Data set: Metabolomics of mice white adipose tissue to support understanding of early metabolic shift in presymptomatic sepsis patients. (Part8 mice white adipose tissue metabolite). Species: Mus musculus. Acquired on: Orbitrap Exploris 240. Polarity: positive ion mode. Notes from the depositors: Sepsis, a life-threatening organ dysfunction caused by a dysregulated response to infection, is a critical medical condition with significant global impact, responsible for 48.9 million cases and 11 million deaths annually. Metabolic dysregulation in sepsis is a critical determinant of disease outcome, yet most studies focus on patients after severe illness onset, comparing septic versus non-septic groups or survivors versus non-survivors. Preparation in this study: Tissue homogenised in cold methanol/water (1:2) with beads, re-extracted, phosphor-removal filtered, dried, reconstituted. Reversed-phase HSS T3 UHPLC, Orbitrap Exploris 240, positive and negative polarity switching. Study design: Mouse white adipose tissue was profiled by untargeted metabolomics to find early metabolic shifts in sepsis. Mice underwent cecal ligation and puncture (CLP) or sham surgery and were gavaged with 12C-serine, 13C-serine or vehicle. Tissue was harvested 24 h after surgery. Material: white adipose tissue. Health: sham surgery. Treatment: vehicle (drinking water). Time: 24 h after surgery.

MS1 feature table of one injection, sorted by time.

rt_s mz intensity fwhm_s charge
359 165.112 2.5e5 3 -
359 473.572 2.3e5 3 3
359 183.149 1.7e5 3 -
359 360.213 1.5e5 3 -
359 831.421 1.3e5 5 -
359 709.854 1.3e5 3 2
359 572.337 1.2e5 3 -
359 444.293 1.1e5 3 -
359 103.075 1.1e5 4 -
359 197.128 1.0e5 3 -
359 401.287 9.1e4 4 -
360 580.620 9.4e5 3 3
360 225.121 7.2e5 3 -
360 233.149 6.0e5 3 -
360 503.830 3.7e5 3 -
360 462.238 3.1e5 3 -
360 434.780 2.2e5 3 2
360 766.457 2.0e5 3 -
360 671.025 1.8e5 3 -
360 670.649 1.5e5 3 2
360 766.312 1.5e5 3 -
360 787.788 1.5e5 3 -
360 730.860 1.3e5 3 2
360 766.742 1.2e5 3 -
360 332.218 9.0e4 4 -
360 89.060 7.6e5 3 -
360 261.131 6.4e5 3 -
360 476.624 4.3e5 3 3
360 177.112 3.9e5 3 -
360 576.020 3.2e5 3 3
360 269.095 3.1e5 3 -
360 362.759 2.8e5 3 -
360 670.899 2.7e5 4 -
360 670.774 2.3e5 5 -
360 714.434 2.3e5 3 2
360 766.599 1.9e5 4 -
360 359.229 1.5e5 3 -
360 417.246 1.3e5 3 -
360 610.999 1.3e5 3 -
360 458.751 9.7e4 4 -
360 766.886 9.4e4 3 -
361 267.134 3.3e5 3 -
361 359.543 2.5e5 3 3
361 620.321 2.1e5 3 2
361 685.616 2.0e5 3 -
361 689.053 1.6e5 4 -
361 685.366 1.4e5 3 2
361 306.148 1.4e5 3 -
361 824.072 1.2e5 3 -
361 617.000 1.0e5 3 -
361 824.271 1.0e5 3 -
362 584.206 6.4e5 3 -
362 302.207 6.1e5 3 -
362 351.243 4.3e5 3 3
362 575.817 3.9e5 3 -
362 648.689 3.7e5 3 3
362 517.946 3.2e5 3 3
362 490.269 2.7e5 4 -
362 375.767 1.8e5 3 -
362 436.709 1.7e5 3 -
362 213.160 1.7e5 5 -
362 178.134 1.7e5 3 -
362 274.176 7.6e5 3 1
362 373.244 2.1e5 3 -
362 419.244 1.9e5 3 -
362 553.801 1.8e5 3 2
362 345.214 1.4e5 3 -
362 296.158 1.4e5 6 -
363 313.186 3.3e5 5 -
363 292.133 2.4e5 3 -
363 321.112 1.6e5 3 -
363 633.019 1.6e5 3 -
363 257.093 1.6e5 3 -
363 330.212 1.2e5 5 -
363 208.133 1.2e5 7 -
363 553.299 9.4e4 3 -
364 771.154 3.4e5 3 2
364 453.259 2.8e5 3 2
364 770.905 2.3e5 3 2
364 292.201 2.0e5 3 -
364 600.851 1.7e5 3 -
364 643.343 1.3e5 3 1
364 454.930 1.2e5 3 -
364 404.920 6.8e5 3 3
364 470.900 6.7e5 3 3
364 356.211 3.7e5 3 -
364 117.091 2.7e5 7 -
364 350.174 2.2e5 3 -
364 822.735 1.8e5 3 3
364 460.277 1.4e5 3 -
364 757.695 1.2e5 5 3
364 469.278 9.2e4 3 -
364 152.128 8.8e4 6 -
365 280.129 1.0e6 3 -
365 302.219 8.6e5 3 -
365 563.666 6.0e5 3 3
365 434.780 3.4e5 3 -
365 423.001 2.8e5 3 -
365 536.798 2.2e5 3 -
365 537.049 2.1e5 3 -
365 157.084 1.9e5 7 -
365 690.629 1.4e5 3 -
365 552.503 1.3e5 2 -
365 679.691 9.9e4 3 -
365 171.114 9.1e4 4 -
366 714.680 1.0e6 3 3
366 406.901 4.3e5 3 3
366 571.286 4.2e5 3 2
366 641.817 3.1e5 3 -
366 494.272 3.0e5 3 -
366 407.265 2.9e5 3 -
366 386.719 2.4e5 3 -
366 529.346 1.8e5 3 -
366 430.266 1.8e5 3 -
366 690.380 1.7e5 6 2
366 328.160 1.7e5 3 -
366 320.163 1.4e5 5 -
366 361.209 9.4e4 3 -
366 500.761 9.2e4 3 -
366 304.187 9.0e4 3 -
366 391.235 8.7e4 4 -
366 294.145 8.7e5 3 -
366 594.843 3.9e5 3 2
366 740.439 3.6e5 4 -
366 740.152 3.0e5 4 -
366 740.295 2.8e5 3 -
366 740.581 2.6e5 3 -
366 647.885 2.0e5 3 -
366 863.510 2.0e5 3 3
366 648.010 1.6e5 3 -
366 332.218 1.4e5 4 -
366 647.759 1.1e5 3 -
366 512.297 1.0e5 3 -
367 676.358 1.0e6 3 2
367 359.265 8.4e5 3 -
367 574.329 6.8e5 3 2
367 497.277 6.3e5 3 2
367 451.267 4.5e5 3 -
367 502.290 3.8e5 3 -
367 272.653 3.7e5 3 -
367 135.102 3.6e5 7 -
367 113.096 3.3e5 5 -
367 426.755 3.0e5 3 -
367 426.505 2.7e5 3 -
367 388.254 2.5e5 3 -
367 715.640 2.4e5 3 -
367 853.467 2.1e5 3 -
367 863.343 1.9e5 3 3
367 569.314 1.7e5 3 -
367 715.393 1.6e5 7 -
367 666.832 1.5e5 4 -
367 203.091 1.3e5 3 -
367 318.203 1.2e5 3 -
367 551.972 1.1e5 3 3
367 725.733 1.1e5 3 -
368 225.121 6.2e5 5 -
368 714.351 4.8e5 3 2
368 570.306 4.2e5 2 3
368 223.108 3.7e5 3 -
368 222.149 3.2e5 3 -
368 568.338 2.8e5 3 3
368 158.118 2.5e5 5 -
368 671.376 2.3e5 5 -
368 519.639 1.9e5 3 -
368 892.718 1.9e5 3 -
368 322.176 1.7e5 3 -
368 892.316 1.6e5 4 -
368 892.519 1.5e5 3 -
368 458.309 1.5e5 3 -
368 744.099 1.0e5 3 -
368 276.134 4.2e5 3 -
368 419.244 3.6e5 3 -
368 203.139 3.5e5 4 -
368 379.250 3.2e5 3 -
368 401.251 2.9e5 3 -
368 902.517 2.5e5 3 -
368 537.307 2.4e5 3 -
368 307.697 2.4e5 3 -
368 902.718 2.1e5 3 -
368 466.266 1.9e5 3 -
368 637.353 1.8e5 5 2
368 747.168 1.4e5 3 -
368 150.058 1.2e5 6 -
368 614.388 1.2e5 3 -
368 69.070 1.1e5 4 -
368 752.437 1.1e5 3 -
369 388.234 8.8e5 3 2
369 314.181 8.0e5 3 -
369 585.292 7.7e5 3 3
369 297.154 6.4e5 3 -
369 522.302 4.2e5 3 -
369 227.079 4.2e5 3 -
369 449.015 3.3e5 3 -
369 448.763 3.3e5 3 2
369 598.016 3.0e5 3 3
369 563.797 2.8e5 3 -
369 620.851 2.5e5 3 -
369 508.273 2.4e5 5 -
369 302.207 2.4e5 3 -
369 723.143 2.0e5 3 -
